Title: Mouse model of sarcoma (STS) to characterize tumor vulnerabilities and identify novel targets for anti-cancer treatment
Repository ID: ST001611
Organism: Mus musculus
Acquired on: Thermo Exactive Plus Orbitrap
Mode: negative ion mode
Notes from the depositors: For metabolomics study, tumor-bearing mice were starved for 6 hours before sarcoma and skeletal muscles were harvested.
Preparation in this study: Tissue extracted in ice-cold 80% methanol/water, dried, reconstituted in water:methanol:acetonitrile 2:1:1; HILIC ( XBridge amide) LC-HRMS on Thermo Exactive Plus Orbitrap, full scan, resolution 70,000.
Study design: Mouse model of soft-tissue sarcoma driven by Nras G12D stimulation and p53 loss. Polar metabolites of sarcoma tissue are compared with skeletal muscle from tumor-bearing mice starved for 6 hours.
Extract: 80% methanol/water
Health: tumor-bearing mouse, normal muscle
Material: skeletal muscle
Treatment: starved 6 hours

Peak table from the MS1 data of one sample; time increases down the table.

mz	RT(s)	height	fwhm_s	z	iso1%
459.275	107	1.6e5	5	-	-
315.197	107	1.5e5	6	-	-
315.233	107	1.2e5	13	-	-
382.239	107	1.1e5	5	-	-
239.159	107	1.1e5	7	-	-
385.166	107	1.1e5	8	-	-
70.313	107	9.7e4	9	-	-
436.343	107	9.0e4	7	-	-
431.171	107	8.5e4	6	-	-
173.118	107	7.7e4	6	-	-
209.095	107	7.6e4	5	-	-
505.257	107	7.6e4	5	-	-
228.121	107	7.5e4	8	-	-
202.051	107	7.1e4	5	-	-
669.165	107	6.9e4	5	-	-
191.108	107	6.9e4	7	-	-
177.092	107	6.7e4	6	-	-
259.097	107	4.7e4	6	-	-
194.989	108	3.3e5	6	-	-
451.229	108	2.5e5	5	-	-
293.191	108	2.2e5	8	1	25
155.108	108	2.2e5	5	-	-
461.291	108	1.9e5	7	1	37
118.030	108	1.6e5	5	-	-
117.046	108	1.5e5	7	-	-
773.535	108	1.3e5	7	1	38
95.952	108	1.2e5	5	-	-
257.985	108	1.2e5	6	-	-
171.096	108	1.1e5	6	-	-
667.422	108	1.0e5	5	1	57
453.157	108	1.0e5	8	-	-
243.196	108	1.0e5	6	-	-
333.113	108	9.1e4	11	-	-
309.207	108	9.0e4	8	-	-
243.102	108	8.7e4	5	-	-
313.238	108	8.2e4	7	-	-
119.050	108	7.6e4	9	-	-
317.249	108	7.3e4	8	-	-
315.254	108	7.0e4	7	-	-
191.144	108	6.4e4	6	-	-
186.109	108	6.1e4	6	-	-
163.113	108	5.8e4	12	-	-
823.548	108	5.0e4	6	-	-
149.010	108	2.5e4	8	-	-
233.191	110	3.7e5	8	1	23
165.041	110	2.9e5	11	-	-
122.976	110	2.7e5	3	-	-
213.056	110	2.7e5	8	-	-
695.315	110	1.3e5	7	-	-
156.060	110	1.2e5	6	-	-
355.228	110	1.2e5	7	1	39
187.134	110	1.1e5	5	-	-
145.080	110	9.0e4	6	-	-
240.995	110	7.3e4	6	-	-
295.264	110	7.2e4	8	-	-
333.280	110	7.0e4	7	-	-
185.118	110	6.7e4	13	-	-
97.030	110	4.5e4	12	-	-
167.071	110	4.4e4	8	-	-
138.020	110	4.1e4	9	-	-
234.158	110	3.6e4	17	-	-
94.981	111	3.5e5	7	-	-
413.291	111	3.3e5	7	1	20
437.291	111	2.9e5	7	-	-
178.054	111	2.3e5	4	-	-
144.045	111	2.3e5	7	-	-
151.040	111	2.3e5	7	-	-
265.108	111	1.6e5	7	-	-
141.092	111	1.5e5	5	-	-
179.071	111	1.3e5	6	-	-
309.222	111	1.1e5	8	-	-
198.071	111	1.1e5	4	-	-
424.286	111	1.1e5	5	-	-
438.302	111	1.0e5	7	-	-
170.979	111	9.3e4	5	-	-
76.970	111	8.7e4	8	-	-
412.343	111	8.1e4	4	-	-
463.307	111	7.1e4	6	-	-
253.145	111	7.1e4	9	-	-
220.098	111	7.0e4	5	-	-
330.265	111	6.4e4	6	-	-
80.965	111	6.2e4	7	-	-
136.017	111	5.7e4	6	-	-
215.165	111	5.3e4	9	-	-
125.097	111	4.5e4	8	-	-
70.817	111	3.9e4	8	-	-
169.087	111	3.9e4	9	-	-
298.275	112	3.3e5	13	-	-
164.021	112	3.0e5	7	-	-
173.075	112	2.7e5	6	-	-
112.052	112	2.0e5	45	-	-
261.222	112	2.0e5	14	1	18
395.296	112	9.7e4	7	-	-
512.268	112	9.6e4	5	-	-
149.061	112	9.5e4	11	-	-
159.103	112	8.1e4	10	-	-
163.044	112	7.6e4	5	-	-
199.134	112	7.5e4	6	-	-
409.236	112	6.6e4	5	-	-
245.012	112	6.6e4	6	-	-
439.306	112	5.2e4	7	-	-
199.097	112	3.6e4	13	-	-
225.113	112	3.4e4	8	-	-
127.076	112	3.3e4	11	-	-
334.252	113	2.9e5	16	-	-
135.045	113	2.7e5	12	1	10
421.143	113	2.4e5	6	1	21
599.321	113	2.1e5	5	1	33
243.160	113	2.1e5	6	-	-
595.289	113	2.1e5	5	1	28
524.299	113	1.8e5	5	-	-
171.103	113	1.7e5	10	-	-
230.965	113	1.4e5	10	-	-
321.092	113	9.7e4	8	-	-
341.095	113	6.9e4	6	-	-
571.290	113	5.8e4	5	-	-
157.087	113	5.1e4	10	-	-
165.056	113	3.5e4	13	-	-
241.144	113	3.5e4	9	-	-
514.284	114	3.4e5	5	1	24
117.019	114	3.2e5	19	-	-
136.892	114	1.6e5	22	-	-
597.305	114	1.3e5	5	-	-
356.030	114	1.2e5	10	-	-
228.161	114	1.1e5	7	-	-
161.009	114	1.1e5	18	-	-
188.072	114	1.0e5	7	-	-
129.019	114	1.0e5	6	-	-
125.900	114	9.7e4	10	-	-
522.283	114	8.0e4	5	-	-
568.269	114	7.6e4	5	-	-
643.291	114	5.7e4	5	-	-
520.268	114	5.6e4	5	-	-
127.897	114	4.5e4	16	-	-
229.145	114	4.5e4	8	-	-
148.040	114	4.4e4	18	-	-
96.960	114	3.6e4	11	-	-
161.056	114	2.7e4	10	-	-
258.171	114	2.5e4	7	-	-
132.049	114	2.4e4	13	-	-
111.020	114	2.4e4	19	-	-
71.014	115	2.8e5	6	-	-
123.902	115	2.6e5	19	-	-
197.808	115	2.5e5	10	-	-
131.071	115	2.1e5	13	-	-
195.811	115	2.0e5	8	-	-
132.868	115	1.6e5	21	-	-
172.098	115	1.3e5	10	-	-
126.904	115	1.2e5	30	-	-
199.805	115	1.1e5	11	-	-
134.865	115	8.4e4	18	-	-
202.109	115	8.1e4	8	-	-
116.972	115	7.5e4	18	-	-
204.067	115	5.8e4	7	-	-
135.895	115	5.7e4	26	-	-
78.959	115	4.9e4	12	-	-
236.093	115	4.5e4	6	-	-
145.087	115	4.2e4	7	-	-
254.982	115	4.1e4	12	-	-
136.863	115	4.0e4	8	-	-
79.957	115	3.7e4	6	-	-
256.135	115	3.6e4	8	-	-
167.017	115	3.5e4	24	-	-
153.869	115	2.8e4	8	-	-
99.006	115	2.6e4	10	-	-
156.991	115	2.5e4	13	-	-
95.025	115	2.3e4	19	-	-
187.061	115	2.2e4	5	-	-
215.010	115	2.2e4	17	-	-
347.040	115	1.9e4	5	-	-
174.993	117	1.4e5	10	-	-
176.981	117	1.2e5	10	1	12
96.970	117	9.5e4	19	-	-
128.901	117	8.1e4	10	-	-
158.082	117	7.3e4	21	-	-
110.926	117	6.8e4	8	-	-
159.015	117	6.1e4	8	-	-
150.948	117	5.9e4	8	-	-
112.923	117	5.2e4	11	-	-
98.025	117	4.9e4	23	-	-
268.031	117	4.1e4	7	-	-
215.129	117	3.9e4	11	-	-
74.025	117	3.6e4	10	-	-
222.027	117	2.9e4	7	-	-
220.065	117	2.5e4	8	-	-
206.082	117	2.5e4	6	-	-
118.969	117	2.5e4	17	-	-
152.945	117	2.2e4	6	-	-
108.996	117	2.1e4	10	-	-
117.056	118	3.4e5	8	-	-
94.925	118	3.3e5	8	-	-
146.970	118	7.7e4	12	-	-
171.015	118	7.1e4	7	-	-
162.842	118	6.3e4	17	-	-
116.072	118	6.3e4	29	-	-
231.036	118	4.2e4	8	-	-
166.010	118	3.5e4	11	-	-
189.008	118	3.1e4	7	-	-
188.093	118	2.6e4	17	-	-
214.988	118	1.9e4	8	-	-
162.839	119	2.7e5	18	-	-
160.842	119	2.6e5	18	-	-
192.959	119	1.8e5	11	-	-
101.061	119	1.5e5	38	-	-
178.051	119	1.2e5	23	-	-
119.947	119	1.0e5	17	-	-
130.087	119	9.6e4	31	-	-
159.905	119	9.5e4	16	-	-
247.014	119	9.3e4	8	-	-
250.996	119	6.6e4	10	-	-
173.886	119	6.2e4	10	-	-
168.914	119	6.1e4	17	-	-
194.956	119	5.7e4	10	-	-
164.840	119	5.6e4	16	-	-
222.969	119	5.5e4	16	-	-
152.937	119	4.8e4	16	-	-
225.927	119	4.7e4	6	-	-
162.948	119	4.5e4	8	-	-
186.925	119	4.4e4	6	-	-
170.911	119	4.2e4	17	-	-
168.022	119	4.0e4	19	-	-
261.938	119	3.5e4	16	-	-
198.908	119	3.4e4	7	-	-
148.968	119	3.1e4	7	-	-
206.992	119	2.9e4	6	-	-
166.836	119	2.5e4	15	-	-
237.961	119	2.4e4	12	-	-
89.021	120	3.1e5	12	-	-
168.014	120	2.2e5	22	-	-
146.983	120	1.3e5	18	-	-
171.889	120	9.6e4	8	-	-
171.028	120	8.3e4	23	-	-
259.941	120	5.7e4	15	-	-
114.056	120	4.2e4	28	-	-
148.980	120	4.1e4	18	-	-
79.957	120	4.0e4	7	-	-
166.011	120	3.6e4	19	-	-
212.939	120	2.9e4	13	-	-
252.980	120	2.7e4	16	-	-
204.825	120	2.5e4	16	-	-
286.959	120	2.5e4	7	-	-
223.977	122	1.3e5	18	-	-
201.038	122	5.4e4	16	-	-
121.944	122	3.6e4	16	-	-
113.024	122	2.3e4	21	-	-
127.999	122	1.8e4	5	-	-
267.926	122	1.8e4	5	-	-
384.312	123	1.2e5	13	1	23
415.307	123	1.0e5	13	1	27
112.988	123	9.1e4	12	-	-
164.836	123	6.7e4	21	-	-
283.252	123	5.4e4	17	-	-
225.974	123	5.1e4	18	-	-
360.268	123	3.5e4	8	-	-
465.323	123	3.3e4	15	-	-
283.285	123	2.8e4	11	-	-
268.801	123	2.3e4	18	-	-
269.924	123	2.2e4	6	-	-
236.005	123	2.0e4	17	-	-
225.994	123	1.8e4	12	-	-
367.265	123	1.7e4	10	-	-
243.968	123	1.5e4	8	-	-
202.828	123	1.5e4	11	-	-
270.798	123	1.3e4	11	-	-
309.280	124	1.2e5	24	1	20
301.254	124	9.1e4	13	1	33
178.000	124	6.7e4	23	-	-
283.281	124	5.4e4	18	-	-
152.884	124	3.3e4	13	-	-
388.307	124	2.6e4	8	-	-
365.247	124	2.5e4	8	-	-
96.009	124	1.6e4	9	-	-
144.111	124	1.6e4	5	-	-
261.055	124	1.5e4	12	-	-
461.088	124	1.5e4	17	-	-
260.787	124	8.4e3	6	-	-
144.870	125	3.3e5	10	-	-
129.019	125	2.0e5	8	-	-
389.291	125	9.7e4	12	1	25
75.009	125	6.5e4	21	-	-
263.041	125	4.3e4	11	-	-
124.988	125	3.9e4	12	-	-
285.020	125	3.3e4	16	-	-
140.872	125	3.2e4	19	-	-
150.887	125	2.7e4	19	-	-
94.030	125	1.7e4	16	-	-
135.990	126	3.2e4	22	-	-
210.942	126	2.9e4	12	-	-
295.067	126	2.2e4	7	-	-
293.081	126	1.7e4	11	-	-
136.877	128	9.4e4	16	-	-
200.922	128	5.3e4	18	-	-
223.997	128	4.2e4	17	-	-
391.263	128	3.2e4	12	-	-
267.081	128	2.9e4	22	-	-
137.987	128	2.6e4	9	-	-
176.039	128	2.6e4	24	-	-
216.088	128	2.2e4	10	-	-
125.024	128	1.4e4	12	-	-
208.986	129	3.6e5	12	1	9
80.917	129	3.1e5	18	-	-
205.035	129	2.6e5	12	-	-
132.886	129	2.3e5	10	-	-
148.864	129	1.5e5	12	-	-
112.988	129	1.4e5	9	-	-
298.990	129	1.2e5	16	-	-
138.875	129	1.1e5	16	-	-
186.046	129	1.1e5	22	-	-
198.925	129	8.6e4	18	-	-
88.041	129	7.6e4	35	-	-
145.014	129	7.5e4	13	-	-
184.944	129	6.4e4	18	-	-
165.019	129	6.1e4	22	-	-
175.025	129	4.5e4	19	-	-
319.241	129	4.2e4	18	-	-
79.957	129	4.0e4	6	-	-
134.884	129	3.5e4	15	-	-
174.013	129	3.3e4	10	-	-
166.026	129	3.1e4	13	-	-
191.020	129	2.8e4	7	-	-
83.014	129	2.5e4	7	-	-
277.156	129	2.2e4	21	-	-
167.035	129	1.8e4	10	-	-
128.035	129	1.7e4	13	-	-
226.969	129	1.5e4	7	-	-
283.083	130	1.6e5	32	1	14
96.922	130	1.4e5	33	-	-
326.307	130	1.2e5	12	1	25
433.317	130	4.7e4	17	1	36
222.011	130	2.2e4	12	-	-
306.040	130	2.1e4	12	-	-
254.080	131	9.3e4	30	-	-
335.296	131	3.6e4	15	-	-
232.119	131	2.9e4	15	-	-
766.380	131	1.6e4	12	-	-
187.098	132	6.4e4	18	-	-
372.312	132	5.5e4	12	1	30
269.067	132	3.7e4	17	-	-
126.031	132	1.6e4	10	-	-
173.082	132	1.4e4	10	-	-
258.171	132	1.3e4	6	-	-
114.020	132	8.0e3	12	-	-
293.034	135	2.2e5	17	1	12
89.015	135	1.3e5	7	-	-
112.988	135	7.2e4	7	-	-
409.273	135	4.9e4	12	1	29
89.042	135	4.8e4	16	-	-
190.054	135	4.5e4	28	-	-
93.046	135	3.3e4	17	-	-
263.059	135	1.7e4	11	-	-
182.054	135	1.4e4	6	-	-
243.172	135	8.7e3	13	-	-
416.338	136	1.7e5	11	1	25
459.336	136	5.6e4	12	1	28
483.380	136	5.3e4	10	1	35
420.349	136	4.9e4	10	-	-
373.296	136	1.7e4	7	-	-
222.044	136	1.0e4	21	-	-
156.067	136	9.9e3	9	-	-
146.082	137	2.1e4	19	-	-
229.997	137	1.7e4	17	-	-
138.020	137	1.0e4	6	-	-
395.275	139	2.1e4	13	-	-
121.041	139	2.0e4	10	-	-
794.411	139	1.8e4	10	-	-
137.036	140	7.1e4	19	-	-
417.323	140	7.1e4	7	1	29
423.327	140	5.0e4	9	-	-
140.976	140	4.6e4	10	-	-
461.348	140	4.5e4	6	-	-
142.973	140	4.3e4	12	-	-
125.900	140	3.8e4	12	-	-
297.280	140	3.5e4	9	-	-
172.143	140	3.0e4	10	-	-
108.902	141	7.1e4	35	-	-
72.943	141	6.8e4	9	-	-
70.946	141	6.5e4	9	-	-
79.957	141	4.6e4	11	-	-
195.976	141	3.3e4	13	-	-
89.970	141	3.1e4	6	-	-
193.979	141	1.2e4	10	-	-
273.092	141	7.7e3	17	-	-
437.304	142	2.1e5	7	1	26
174.023	142	3.5e4	8	-	-
212.002	142	2.1e4	12	-	-
126.987	143	1.4e5	20	-	-
178.018	143	1.3e5	14	-	-
181.051	143	1.0e5	43	-	-
167.013	143	9.7e4	21	-	-
165.019	143	9.3e4	17	-	-
393.278	143	8.1e4	10	-	-
212.023	143	7.4e4	15	-	-
95.976	143	6.2e4	19	-	-
115.921	143	6.1e4	8	-	-
110.899	143	5.5e4	24	-	-
133.992	143	4.2e4	14	-	-
230.965	143	3.9e4	6	-	-
256.077	143	2.8e4	7	-	-
84.951	143	2.2e4	6	-	-
173.005	143	1.3e4	11	-	-
